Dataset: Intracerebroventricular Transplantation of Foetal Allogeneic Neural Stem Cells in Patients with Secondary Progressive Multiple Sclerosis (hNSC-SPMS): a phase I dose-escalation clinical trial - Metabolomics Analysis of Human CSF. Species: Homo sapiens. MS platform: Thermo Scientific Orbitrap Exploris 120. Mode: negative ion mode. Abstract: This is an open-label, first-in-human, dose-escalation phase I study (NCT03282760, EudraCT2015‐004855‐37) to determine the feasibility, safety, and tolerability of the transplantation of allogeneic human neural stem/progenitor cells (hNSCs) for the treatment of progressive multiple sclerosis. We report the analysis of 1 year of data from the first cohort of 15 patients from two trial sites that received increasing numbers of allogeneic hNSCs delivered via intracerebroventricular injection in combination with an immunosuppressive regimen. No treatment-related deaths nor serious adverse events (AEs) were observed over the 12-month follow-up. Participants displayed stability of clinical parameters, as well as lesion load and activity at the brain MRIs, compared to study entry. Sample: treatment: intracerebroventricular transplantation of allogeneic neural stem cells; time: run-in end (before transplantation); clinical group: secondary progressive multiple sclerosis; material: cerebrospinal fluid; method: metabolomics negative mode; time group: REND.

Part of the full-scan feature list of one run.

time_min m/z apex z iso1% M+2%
2.23 66.0098 1.3e5 - - -
2.23 481.3021 1.3e5 - - -
2.23 119.0350 1.2e5 - - -
2.23 954.1235 1.0e5 - - -
2.23 412.1703 9.0e4 - - -
2.23 215.0329 8.9e4 - - -
2.24 407.2655 1.4e6 1 18 -
2.24 803.1059 5.0e5 1 70 77
2.24 665.4488 4.8e5 - - -
2.24 525.2013 3.9e5 1 34 -
2.24 451.0228 3.9e5 1 35 -
2.24 269.2121 3.0e5 - - -
2.24 617.4822 2.6e5 - - -
2.24 404.2922 2.0e5 - - -
2.24 931.1305 1.4e5 - - -
2.24 817.1580 1.2e5 - - -
2.24 561.0180 7.8e4 - - -
2.24 243.1966 6.8e5 - - -
2.24 536.3809 2.9e5 - - -
2.24 509.0102 2.0e5 - - -
2.25 635.0366 6.8e5 - - -
2.25 94.9251 2.4e5 - - -
2.25 301.0411 1.1e6 - - -
2.25 421.1483 1.0e6 - - -
2.25 379.2160 1.0e6 - - -
2.25 317.0548 9.7e5 - - -
2.25 134.8661 7.7e5 - - -
2.25 125.9000 3.4e5 - - -
2.25 426.1873 3.4e5 - - -
2.25 661.2395 3.4e5 - - -
2.25 576.0695 3.1e5 - - -
2.25 127.8973 2.4e5 - - -
2.26 485.0198 9.3e5 - - -
2.26 487.0170 7.0e5 - - -
2.26 511.3587 6.6e5 1 38 -
2.26 528.0703 6.4e5 1 44 -
2.26 575.0702 4.6e5 - - -
2.26 512.0386 3.9e5 - - -
2.26 326.1877 3.5e5 - - -
2.26 420.1532 3.1e5 - - -
2.26 391.2888 2.9e5 - - -
2.26 216.8538 2.6e5 - - -
2.26 160.9355 2.2e5 - - -
2.26 123.9021 1.0e6 - - -
2.26 469.2837 5.7e5 - - -
2.26 302.9851 5.6e5 - - -
2.26 229.0977 4.6e5 - - -
2.26 929.1329 3.2e5 - - -
2.26 94.9807 1.8e5 - - -
2.27 155.0017 6.5e5 - - -
2.27 112.9880 3.2e5 - - -
2.27 352.2060 2.9e5 - - -
2.27 301.0778 2.3e5 - - -
2.27 134.8648 1.4e6 - - -
2.27 136.8632 7.2e5 - - -
2.28 453.0916 1.5e6 - - -
2.28 743.1392 1.4e6 1 67 -
2.28 581.1044 1.3e6 1 41 -
2.28 507.0125 1.0e6 - - -
2.28 432.0823 9.6e5 - - -
2.28 509.0099 9.6e5 - - -
2.28 503.0689 6.8e5 - - -
2.28 531.1008 5.4e5 - - -
2.28 226.9869 5.3e5 - - -
2.28 689.2889 4.3e5 - - -
2.28 223.7984 2.9e5 - - -
2.28 201.9061 2.6e5 - - -
2.28 539.0927 7.0e5 1 31 -
2.28 119.9470 3.7e5 - - -
2.28 525.2014 3.3e5 - - -
2.28 587.2205 2.7e5 - - -
2.28 116.9725 2.4e5 - - -
2.28 66.0098 2.4e5 - - -
2.28 138.8601 2.4e5 - - -
2.28 146.9659 2.4e5 - - -
2.28 256.2364 1.6e5 - - -
2.28 343.2672 1.5e5 - - -
2.28 225.7958 1.5e5 - - -
2.28 505.0517 5.5e5 - - -
2.28 282.9951 5.2e5 - - -
2.28 703.1623 2.5e5 - - -
2.28 103.0037 1.7e5 - - -
2.29 595.1018 7.9e5 - - -
2.29 523.0621 7.2e5 1 39 27
2.29 419.0507 5.6e5 - - -
2.29 311.0629 2.6e5 - - -
2.29 112.9550 2.6e5 - - -
2.29 629.1438 2.0e5 - - -
2.29 101.0244 1.9e5 - - -
2.29 255.1966 1.5e5 - - -
2.29 224.8035 1.4e5 - - -
2.29 353.0490 1.4e6 - - -
2.29 463.0954 1.1e6 1 38 -
2.29 526.0910 9.1e5 1 30 22
2.29 356.0843 8.3e5 - - -
2.29 357.0138 8.0e5 - - -
2.29 301.0059 6.7e5 - - -
2.29 519.1038 6.6e5 - - -
2.29 242.0385 6.2e5 - - -
2.29 248.0799 5.7e5 - - -
2.29 149.0096 4.9e5 - - -
2.29 619.2831 4.8e5 - - -
2.29 167.0201 4.7e5 - - -
2.29 243.0357 4.7e5 - - -
2.29 82.9541 2.9e5 - - -
2.29 393.1046 2.5e5 - - -
2.29 121.9440 1.5e5 - - -
2.29 397.2542 1.5e5 - - -
2.29 84.9512 1.1e5 - - -
2.30 662.0561 1.2e6 1 56 35
2.30 639.0309 9.9e5 - - -
2.30 463.0590 8.2e5 1 28 27
2.30 729.1417 8.2e5 1 68 51
2.30 595.1196 8.1e5 - - -
2.30 399.2751 2.6e5 - - -
2.30 597.1172 2.6e5 - - -
2.30 469.2925 2.4e5 - - -
2.30 391.0195 1.6e5 - - -
2.30 954.1228 1.5e5 1 84 -
2.30 535.4027 1.2e5 - - -
2.30 372.2940 1.2e5 - - -
2.30 271.2279 7.6e5 - - -
2.30 593.1224 5.8e5 1 46 -
2.30 512.0388 4.0e5 - - -
2.30 521.2196 1.1e5 - - -
2.31 462.1160 1.5e5 - - -
2.31 953.1223 1.5e5 - - -
2.31 805.1045 1.3e5 - - -
2.31 617.1016 1.2e5 - - -
2.31 136.8632 5.2e5 - - -
2.31 269.2122 5.1e5 1 28 -
2.31 283.0495 3.8e5 - - -
2.31 945.1825 3.3e5 - - -
2.31 596.1201 3.1e5 - - -
2.31 707.0944 2.7e5 1 67 -
2.31 944.1848 2.6e5 - - -
2.31 706.0975 2.6e5 - - -
2.31 713.0143 1.7e5 - - -
2.31 932.1307 1.6e5 - - -
2.31 655.0682 1.5e5 - - -
2.31 732.1165 1.3e5 - - -
2.31 526.2032 1.2e5 - - -
2.31 426.3223 8.9e4 - - -
2.32 669.1205 5.0e5 1 63 42
2.32 126.9050 4.8e5 - - -
2.32 705.0970 3.5e5 - - -
2.32 275.0364 3.1e5 - - -
2.32 377.0389 2.6e5 - - -
2.32 391.2887 1.5e5 - - -
2.32 127.8973 1.4e5 - - -
2.32 427.1821 1.1e5 - - -
2.32 417.2680 1.0e5 - - -
2.32 956.1512 1.0e5 - - -
2.32 381.2598 7.2e4 - - -
2.32 114.9345 1.3e6 - - -
2.32 445.0847 9.7e5 1 26 -
2.32 526.0909 6.2e5 - - -
2.32 221.1547 3.0e5 - - -
2.32 197.1547 2.4e5 - - -
2.32 253.0753 2.3e5 - - -
2.32 930.1332 1.8e5 - - -
2.32 528.0885 1.2e5 - - -
2.32 465.0924 1.2e5 - - -
2.32 654.0481 1.1e5 - - -
2.32 933.1297 9.4e4 - - -
2.32 733.1170 8.1e4 - - -
2.33 333.1379 2.9e5 - - -
2.33 525.0413 2.3e5 - - -
2.33 561.0181 2.3e5 - - -
2.33 653.0477 1.6e5 - - -
2.33 946.1828 1.6e5 - - -
2.33 342.1728 1.2e5 - - -
2.33 479.1180 1.1e5 - - -
2.33 403.3248 9.6e4 - - -
2.33 897.1535 7.8e4 - - -
2.33 429.3010 1.9e5 - - -
2.33 466.3104 8.2e4 - - -
2.33 215.0328 8.1e4 - - -
2.34 333.2284 1.0e6 - - -
2.34 512.0388 3.7e5 - - -
2.34 659.0272 2.6e5 1 41 -
2.34 589.3360 2.0e5 - - -
2.34 804.1062 1.8e5 - - -
2.34 497.0929 1.6e5 - - -
2.34 559.2075 1.4e5 - - -
2.34 520.3934 1.3e5 - - -
2.34 147.9589 1.1e5 - - -
2.34 142.0203 8.6e4 - - -
2.34 612.3863 8.0e4 - - -
2.34 146.0346 7.3e4 - - -
2.34 436.0410 9.3e5 - - -
2.34 507.0308 8.9e5 1 29 -
2.34 377.0388 5.2e5 - - -
2.34 357.0136 4.3e5 - - -
2.34 437.1278 3.9e5 - - -
2.34 313.0423 1.6e5 - - -
2.34 588.3415 1.6e5 - - -
2.34 804.1611 1.3e5 1 75 -
2.34 403.1380 8.1e4 - - -
2.34 411.2337 7.2e4 - - -
2.34 472.2573 7.1e4 - - -
2.35 413.0155 9.7e5 - - -
2.35 325.1844 9.6e5 - - -
2.35 282.9949 2.9e5 - - -
2.35 94.9808 2.2e5 - - -
2.35 455.0481 2.0e5 - - -
2.35 115.0037 1.4e5 - - -
2.35 147.9465 1.3e5 - - -
2.35 729.0875 1.1e5 - - -
2.35 539.3262 1.1e5 - - -
2.35 443.2591 9.8e4 - - -
2.35 277.0514 9.6e4 - - -
2.35 279.1636 8.5e4 - - -
2.35 806.1078 7.9e4 - - -
2.35 266.1513 7.5e4 - - -
2.35 307.2001 7.3e4 - - -
2.35 307.1945 3.3e5 - - -
2.35 649.0890 3.2e5 - - -
2.35 441.0657 2.5e5 - - -
2.35 418.3442 1.7e5 - - -
2.35 651.0859 1.7e5 - - -
2.35 803.1603 1.6e5 - - -
2.35 676.1077 1.4e5 - - -
2.35 171.1027 1.2e5 - - -
2.35 563.2486 1.0e5 - - -
2.35 381.1952 9.1e4 - - -
2.35 300.0845 9.1e4 - - -
2.35 653.0888 9.0e4 - - -
2.35 571.1117 7.3e4 - - -
2.35 179.0350 6.8e4 - - -
2.36 515.4502 9.1e5 1 29 -
2.36 343.1710 8.6e5 1 21 -
2.36 389.0402 7.8e5 1 25 -
2.36 806.1350 4.3e5 1 75 54
2.36 515.0671 4.2e5 1 46 57
2.36 886.6082 3.4e5 - - -
2.36 237.0441 1.7e5 - - -
2.36 542.0862 1.1e5 - - -
2.36 613.5598 9.8e4 - - -
2.36 126.9359 8.6e4 - - -
2.36 143.0714 6.9e4 - - -
2.36 645.1303 5.9e5 - - -
2.36 297.2435 2.8e5 - - -
2.36 593.4275 2.5e5 - - -
2.36 491.3595 1.6e5 - - -
2.36 882.0841 9.3e4 - - -
2.36 313.2384 9.0e4 - - -
2.36 822.1165 9.0e4 - - -
2.36 171.8318 8.2e4 - - -
2.37 559.0388 7.1e5 1 30 56
2.37 586.0577 3.7e5 - - -
2.37 579.1248 1.2e5 - - -
2.37 392.3171 1.1e5 - - -
2.37 583.0286 1.1e5 - - -
2.37 653.4590 8.2e4 - - -
2.37 787.0509 7.1e4 - - -
2.37 445.1126 1.5e5 - - -
2.37 88.0040 1.3e5 - - -
2.37 158.8710 1.0e5 - - -
2.37 417.2857 8.2e4 - - -
2.37 881.0822 8.1e4 - - -
2.37 485.2714 7.9e4 - - -
2.37 635.0370 1.5e6 1 52 60
2.37 519.1036 1.1e6 1 41 25
2.37 647.1275 3.9e5 1 49 -
2.37 646.1310 3.3e5 - - -
2.37 342.1780 2.6e5 - - -
2.37 669.1752 2.1e5 - - -
2.37 672.1492 1.7e5 - - -
2.37 673.1492 1.3e5 1 47 -
2.37 118.9183 1.3e5 - - -
2.37 569.3288 8.1e4 - - -
2.37 481.3021 7.8e4 - - -
2.38 419.3016 3.8e5 - - -
2.38 454.2739 2.0e5 - - -
2.38 470.2859 1.2e5 - - -
2.39 74.9908 1.3e6 - - -
2.39 247.0439 1.2e6 - - -
2.39 169.0344 1.0e6 - - -
2.39 211.0464 1.0e6 - - -
2.39 595.1018 9.9e5 1 53 21
2.39 359.0475 8.8e5 - - -
2.39 300.0257 8.6e5 - - -
2.39 389.0939 7.7e5 - - -
2.39 126.9050 6.3e5 - - -
2.39 282.9952 5.8e5 - - -
2.39 89.0244 5.7e5 - - -
2.39 265.1479 5.7e5 - - -
2.39 297.1531 5.1e5 - - -
2.39 167.0202 4.6e5 - - -
2.39 275.0544 3.7e5 - - -
2.39 150.9889 3.6e5 - - -
2.39 779.5170 3.5e5 - - -
2.39 152.0060 2.6e5 - - -
2.39 617.4820 2.4e5 - - -
2.39 143.9914 2.3e5 - - -
2.39 74.9901 2.1e5 - - -
2.39 404.2922 1.3e5 - - -
2.39 236.0962 3.9e5 - - -
2.39 585.5281 2.7e5 - - -
2.39 312.1722 2.2e5 - - -
2.39 408.2689 2.2e5 - - -
2.39 819.1368 1.7e5 - - -
2.40 407.2569 1.3e6 - - -
2.40 432.3049 5.3e5 - - -
2.40 92.0216 3.7e5 - - -
2.40 248.5816 2.2e5 - - -
2.41 523.1165 1.4e6 - - -
2.41 445.0847 1.4e6 1 34 -
2.41 509.1008 1.1e6 - - -
2.41 277.0514 1.5e5 - - -
2.41 434.3204 5.9e5 - - -
2.41 316.0795 5.0e5 - - -
2.41 821.1154 2.4e5 - - -
2.41 662.0560 1.0e6 1 58 29
2.41 531.0464 9.1e5 1 36 -
2.41 92.0216 9.0e5 - - -
2.41 232.9247 6.7e5 - - -
2.41 466.0891 6.6e5 - - -
2.41 453.0364 5.8e5 - - -
2.41 305.9636 5.4e5 - - -
2.41 533.3518 4.9e5 1 39 -
2.41 653.0868 4.4e5 - - -
2.41 661.0247 4.1e5 - - -
2.41 822.1171 2.3e5 - - -
2.41 226.0285 1.5e5 - - -
2.42 387.0609 7.6e5 - - -
2.42 389.2922 4.7e5 - - -
2.42 92.0253 4.4e5 - - -
2.42 443.0627 4.4e5 - - -
2.42 527.0207 3.7e5 - - -
2.42 649.0888 3.6e5 - - -
2.42 161.0455 2.7e5 - - -
2.42 726.1783 2.1e5 - - -
2.42 93.0207 1.8e5 - - -
2.42 391.2884 1.8e5 - - -
2.42 656.0682 1.4e5 - - -
2.42 279.1638 1.3e5 - - -
2.42 166.9937 2.6e5 - - -
2.42 243.0533 2.3e5 - - -
2.43 388.0962 9.5e5 - - -
2.43 317.0723 8.9e5 - - -
2.43 505.0517 8.3e5 1 32 19
2.43 782.0954 4.4e5 1 80 -
2.43 583.0286 4.3e5 - - -
2.43 785.0537 4.1e5 - - -
2.43 93.0013 3.3e5 - - -
2.43 316.0573 2.5e5 - - -
2.43 215.0330 1.1e5 - - -
2.43 250.1449 1.5e6 - - -
2.43 205.1597 1.2e6 - - -
2.43 74.9908 9.3e5 - - -
2.43 745.1186 8.9e5 1 49 41
2.43 321.0628 2.9e5 - - -
2.43 525.1133 1.9e5 - - -
2.43 527.2535 1.8e5 - - -
2.43 954.1218 1.7e5 - - -
2.43 227.0219 1.6e5 - - -
2.44 298.0508 9.4e5 - - -
2.44 241.0390 8.3e5 - - -
2.44 150.0129 6.9e5 - - -
2.44 300.0256 4.4e5 - - -
2.44 781.0952 3.8e5 - - -
2.44 125.9003 3.6e5 - - -
2.44 655.0680 2.6e5 - - -
2.44 116.9725 2.3e5 - - -
2.44 589.3365 1.9e5 - - -
2.44 702.5969 1.7e5 - - -
2.44 423.3060 1.5e5 - - -
2.44 573.0909 1.3e6 1 38 58
2.44 732.0668 6.2e5 1 74 -
2.44 605.0866 5.8e5 - - -
2.44 242.0599 4.0e5 - - -
2.44 421.3091 3.5e5 - - -
2.44 602.1096 3.4e5 - - -
2.45 445.3535 8.0e5 1 32 -
2.45 483.0408 4.2e5 - - -
2.45 147.9589 1.6e5 - - -
2.45 433.0664 1.4e6 - - -
2.45 523.0623 1.3e6 1 36 -
2.45 302.0051 6.7e5 - - -
2.45 503.0658 3.9e5 - - -
2.45 509.1009 2.5e5 - - -
2.45 446.0844 2.4e5 - - -
2.46 407.2570 1.3e6 1 27 28
2.46 731.0666 1.0e6 - - -
2.46 417.2857 2.7e5 - - -
2.46 158.8709 1.2e5 - - -
2.46 799.1247 1.0e5 - - -
2.46 481.3022 8.9e4 - - -
2.46 607.4434 1.0e6 1 28 -
2.46 857.0924 3.9e5 1 86 91
2.46 673.5629 3.8e5 - - -
2.46 613.0754 3.8e5 - - -
2.46 888.6244 3.4e5 1 84 -
2.46 576.0882 2.6e5 - - -
2.46 633.0576 2.4e5 - - -
2.46 446.2422 2.0e5 - - -
2.46 734.0644 1.9e5 - - -
2.46 884.1126 1.6e5 - - -
